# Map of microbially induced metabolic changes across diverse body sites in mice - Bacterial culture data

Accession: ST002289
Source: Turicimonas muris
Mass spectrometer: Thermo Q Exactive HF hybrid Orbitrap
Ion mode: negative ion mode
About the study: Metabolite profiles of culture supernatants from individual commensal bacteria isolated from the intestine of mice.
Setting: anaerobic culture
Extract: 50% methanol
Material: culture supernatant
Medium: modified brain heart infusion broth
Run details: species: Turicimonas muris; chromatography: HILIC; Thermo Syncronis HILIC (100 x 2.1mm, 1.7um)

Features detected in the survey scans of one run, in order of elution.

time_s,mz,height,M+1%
139,325.012,2.6e4,13
139,309.105,1.4e4,-
139,452.213,1.3e4,20
139,171.040,1.1e4,-
139,218.959,8.2e4,-
139,451.181,5.8e4,27
139,345.129,3.3e4,14
139,101.024,2.6e4,-
139,367.111,1.6e4,14
139,204.050,1.5e4,-
139,332.085,1.3e4,18
139,489.195,1.2e4,28
139,341.043,1.1e4,-
140,59.013,8.8e4,-
140,259.074,2.0e4,16
140,261.058,1.8e4,-
140,239.076,1.6e4,-
140,226.084,1.6e4,13
140,310.103,1.3e4,20
140,473.163,1.1e4,35
141,467.213,5.3e4,20
141,361.160,2.2e4,18
141,141.019,1.6e4,-
141,483.244,1.5e4,21
142,119.011,1.2e4,-
142,83.025,5.4e4,-
142,293.074,3.1e4,-
142,100.914,1.9e4,-
142,326.134,1.8e4,18
146,83.025,5.4e4,-
147,100.926,1.5e4,-
147,115.897,1.2e4,-
148,61.988,1.6e4,-
149,343.149,5.1e4,15
151,83.025,5.8e4,-
151,146.927,1.4e4,-
154,100.926,1.2e4,-
154,206.081,5.8e4,12
156,202.108,7.6e4,-
157,118.022,2.2e4,-
157,312.835,8.4e4,-
157,146.927,1.3e4,-
158,115.897,1.3e4,-
159,88.040,6.4e4,-
160,192.066,8.0e4,-
161,115.944,1.5e4,-
164,229.118,1.1e4,-
164,281.086,6.5e4,-
164,100.914,1.5e4,-
164,146.927,1.3e4,-
165,83.025,6.2e4,-
165,235.081,1.1e4,-
166,190.017,1.4e4,-
167,260.103,1.4e4,16
168,313.835,2.0e4,-
169,328.809,2.3e4,-
171,100.926,1.3e4,-
173,221.949,2.9e4,-
173,198.022,2.2e4,10
173,190.011,1.9e4,-
173,197.056,8.8e4,8
173,247.809,1.6e4,-
173,157.871,1.1e4,-
174,155.873,3.2e4,-
174,216.087,2.3e4,10
174,313.049,1.6e4,13
174,244.027,1.2e4,-
175,176.038,4.7e4,-
175,153.868,3.8e4,-
175,202.907,3.0e4,-
175,161.045,2.5e4,-
175,155.865,2.1e4,-
175,184.043,1.4e4,-
175,226.801,1.2e4,-
176,157.871,1.2e4,-
178,146.927,1.3e4,-
179,100.914,1.5e4,-
179,260.078,1.2e4,-
179,188.092,2.9e4,-
180,83.025,5.8e4,-
180,57.975,2.0e4,-
180,100.914,1.6e4,-
180,240.134,1.1e4,-
183,244.075,4.1e4,-
184,96.960,1.1e4,-
185,146.927,1.2e4,-
185,182.045,1.2e4,-
186,83.025,6.3e4,-
186,100.926,1.4e4,-
186,309.108,1.0e4,-
186,85.999,1.6e4,-
187,251.947,2.6e4,8
187,212.936,1.4e4,-
189,100.914,1.5e4,-
190,106.041,1.7e4,-
191,138.019,2.8e4,-
191,160.061,1.7e4,-
192,188.056,4.5e4,-
192,471.171,2.0e4,27
192,147.029,1.3e4,-
192,295.090,3.7e4,9
192,100.926,2.8e4,-
192,334.101,2.7e4,19
192,311.048,2.1e4,-
192,183.113,1.2e4,-
193,184.934,7.3e4,8
193,117.055,5.5e4,5
193,312.119,4.0e4,16
193,169.025,3.4e4,-
193,181.939,3.0e4,-
194,84.990,1.0e5,-
194,111.020,8.5e4,3
194,124.001,7.0e4,-
194,135.894,6.8e4,-
194,100.926,3.1e4,-
194,132.900,2.9e4,-
194,191.007,2.8e4,-
194,137.891,2.0e4,-
194,136.051,1.9e4,-
194,151.996,1.8e4,-
194,139.001,1.5e4,-
194,74.962,1.4e4,-
194,133.014,1.3e4,-
194,146.923,1.2e4,-
194,185.949,1.1e4,-
194,192.928,1.1e4,-
195,110.035,4.1e4,-
195,279.038,1.0e5,9
195,251.921,2.6e4,-
195,333.092,1.7e4,-
196,117.919,1.1e5,-
196,201.858,6.4e4,-
196,100.952,4.0e4,10
196,214.108,3.6e4,8
196,297.732,3.3e4,13
196,145.926,3.2e4,-
196,295.735,2.6e4,13
196,146.927,2.4e4,-
196,128.928,1.8e4,-
196,144.955,1.7e4,-
196,245.848,1.7e4,-
196,187.022,1.4e4,-
196,232.824,1.2e4,-
196,310.840,1.1e4,-
196,202.881,1.1e4,-
196,125.024,1.1e4,-
196,363.103,1.0e4,-
196,500.782,1.0e4,-
197,68.014,9.8e4,-
197,244.847,7.3e4,-
197,173.925,4.1e4,-
197,236.816,3.9e4,-
197,102.937,3.1e4,-
197,235.819,2.7e4,-
197,198.863,2.6e4,-
197,194.905,2.6e4,-
197,115.944,2.5e4,-
197,182.988,2.4e4,-
197,144.955,1.5e4,-
197,199.850,1.5e4,-
197,202.856,1.3e4,-
197,372.092,1.2e4,-
198,333.081,7.5e4,12
198,337.100,1.5e4,-
198,100.914,3.6e4,-
198,115.897,2.5e4,-
198,144.890,1.5e4,-
198,474.171,1.1e4,-
199,130.087,4.2e4,-
200,212.092,9.5e4,7
200,182.006,2.3e4,-
200,315.118,2.0e4,16
200,250.107,1.2e4,-
200,398.014,1.2e4,-
200,118.926,1.2e4,-
201,309.108,2.8e4,-
201,252.084,2.7e4,-
201,115.943,2.1e4,-
201,310.103,2.1e4,-
202,218.102,7.5e4,-
202,263.102,2.4e4,-
202,261.063,1.6e4,-
202,243.043,1.6e4,-
202,198.807,1.3e4,-
202,332.085,1.1e4,-
203,293.074,3.5e4,-
203,279.058,3.2e4,10
203,219.076,1.2e4,-
203,437.166,1.0e4,-
204,83.025,5.1e4,-
205,100.914,3.1e4,-
206,246.846,3.0e4,-
206,100.926,2.8e4,-
206,281.074,1.6e4,-
207,329.134,4.0e4,21
207,109.999,3.0e4,-
207,250.071,1.5e4,-
208,212.055,3.1e4,-
208,121.981,2.9e4,-
208,209.066,1.1e4,-
209,157.025,2.2e4,-
209,380.712,1.8e4,-
209,226.801,1.2e4,-
209,226.829,5.4e4,-
209,287.745,1.5e4,-
210,224.802,3.2e4,-
210,158.045,1.6e4,-
211,83.025,4.3e4,-
211,266.063,2.9e4,11
211,198.076,2.4e4,-
211,116.071,1.5e4,-
211,289.742,1.4e4,-
211,93.009,1.1e4,-
212,276.111,1.1e4,-
212,273.901,1.1e4,-
212,160.061,3.7e4,-
212,144.045,2.1e4,-
213,240.134,7.9e4,11
213,103.040,5.1e4,-
213,244.849,2.7e4,-
213,98.949,2.5e4,-
213,286.140,1.1e4,-
214,346.103,1.5e4,-
214,59.996,1.2e4,-
215,96.960,4.5e4,-
215,124.954,2.6e4,-
215,274.118,1.7e4,-
215,243.080,1.6e4,-
215,330.075,1.1e4,-
216,61.988,6.0e4,-
216,129.019,5.1e4,-
217,174.076,2.8e4,-
217,100.952,2.3e4,-
217,93.009,1.9e4,-
218,238.020,1.3e4,-
218,272.103,3.1e4,-
218,173.045,1.6e4,-
219,102.019,5.2e4,-
219,174.040,2.4e4,-
219,318.108,2.3e4,23
219,100.914,2.1e4,-
219,89.008,1.7e4,-
220,107.025,2.9e4,-
220,258.108,2.6e4,-
220,222.810,2.5e4,-
220,298.996,2.1e4,-
221,373.171,1.1e4,-
221,94.004,8.9e4,-
221,267.059,7.7e4,10
221,379.134,4.8e4,16
221,399.150,2.6e4,13
221,306.069,2.4e4,-
221,221.053,2.1e4,-
221,155.082,2.0e4,-
221,241.079,1.7e4,-
221,284.087,1.7e4,-
222,236.092,5.2e4,15
222,224.055,2.0e4,-
222,200.069,1.8e4,-
222,257.030,1.4e4,-
222,138.055,1.2e4,-
222,311.085,1.1e4,-
223,250.950,5.6e4,-
223,236.041,3.1e4,18
223,155.034,5.6e4,-
223,152.022,2.9e4,-
223,173.007,1.8e4,-
223,196.072,1.4e4,-
223,231.043,1.3e4,-
223,296.064,1.0e4,-
224,100.952,1.8e4,-
224,219.013,1.8e4,-
225,306.093,5.4e4,8
225,269.853,2.1e4,-
225,119.036,2.0e4,-
225,296.955,1.7e4,-
225,100.915,1.5e4,-
226,169.007,9.4e4,5
226,116.035,6.8e4,-
226,267.856,3.3e4,-
226,367.149,1.1e4,-
226,222.810,6.1e4,-
226,115.944,1.0e4,-
228,93.009,6.4e4,-
228,231.076,2.2e4,-
228,178.871,1.2e4,-
228,266.826,3.5e4,-
228,247.108,1.3e4,-
228,74.962,1.1e4,-
230,151.947,1.3e4,-
231,93.009,7.2e4,-
231,215.103,3.5e4,12
231,270.941,3.5e4,-
231,285.054,1.2e4,-
231,176.874,4.1e4,-
231,148.007,2.1e4,-
231,230.066,2.0e4,-
231,309.173,1.6e4,-
232,159.077,7.8e4,-
232,290.862,4.4e4,-
233,225.914,3.0e4,-
233,89.008,1.9e4,-
233,193.071,1.4e4,-
233,297.934,1.4e4,-
233,292.859,1.4e4,-
233,283.102,1.1e4,-
234,129.016,3.1e4,-
234,162.838,2.3e4,-
234,299.033,2.0e4,-
235,222.810,6.7e4,-
235,256.093,5.3e4,10
235,325.118,2.6e4,-
235,229.047,2.0e4,-
235,156.066,1.9e4,-
235,208.851,1.6e4,-
235,286.092,1.1e4,-
236,206.854,8.5e4,-
236,155.906,6.2e4,-
236,183.847,4.6e4,-
236,293.178,3.6e4,-
236,313.868,2.9e4,-
236,239.827,2.4e4,-
236,142.913,2.2e4,-
236,214.934,1.7e4,-
236,343.081,1.7e4,-
236,183.885,1.7e4,-
236,97.968,1.5e4,-
236,242.854,1.5e4,-
236,215.875,1.3e4,-
236,202.898,1.3e4,-
236,265.828,1.2e4,-
236,218.854,1.1e4,-
237,229.860,7.7e4,-
237,262.833,4.9e4,-
237,186.903,4.5e4,-
237,285.839,4.5e4,-
237,203.905,3.7e4,-
237,245.817,3.1e4,-
237,274.857,2.9e4,-
237,200.880,2.8e4,-
237,268.821,2.7e4,-
237,182.874,2.6e4,-
237,185.844,2.4e4,-
237,196.097,2.0e4,-
237,251.851,1.9e4,-
237,197.886,1.8e4,-
237,271.901,1.4e4,-
237,216.882,1.2e4,-
237,259.901,1.1e4,-
237,121.913,2.0e4,-
237,301.833,1.1e4,-
238,192.033,8.3e4,7
238,184.072,4.3e4,9
238,276.053,3.1e4,-
238,143.046,2.8e4,-
239,265.147,7.5e4,12
239,187.072,6.6e4,9
239,113.035,5.2e4,-
239,246.076,3.8e4,-
239,216.087,3.6e4,-
239,160.841,2.3e4,-
239,286.068,1.7e4,-
239,216.821,1.6e4,-
239,278.827,1.2e4,-
239,238.032,1.9e4,-
239,184.061,1.9e4,-
239,89.008,1.8e4,-
240,249.807,4.4e4,-
240,108.935,2.2e4,-
240,213.888,1.0e4,-
241,146.045,3.5e4,-
241,230.048,2.9e4,-
241,292.081,2.3e4,-
241,247.108,1.7e4,-
241,477.102,1.5e4,-
241,285.063,1.0e4,-
242,244.849,2.4e4,-
242,246.846,2.3e4,-
242,146.982,1.8e4,-
242,380.712,1.3e4,-
242,352.150,1.3e4,-
242,102.056,1.1e4,-
242,299.918,1.1e4,-
242,289.742,1.1e4,-
242,284.957,1.1e4,-
242,295.092,9.8e4,13
242,312.191,6.0e4,14
242,100.926,5.0e4,-
242,193.815,3.2e4,-
242,97.931,2.2e4,-
242,201.037,2.1e4,-
242,257.818,1.6e4,-
242,255.821,1.5e4,-
242,320.124,1.3e4,-
242,287.745,1.3e4,-
242,157.967,1.3e4,-
242,310.095,1.3e4,-
243,387.164,4.9e4,19
243,257.113,3.2e4,-
243,107.025,3.0e4,-
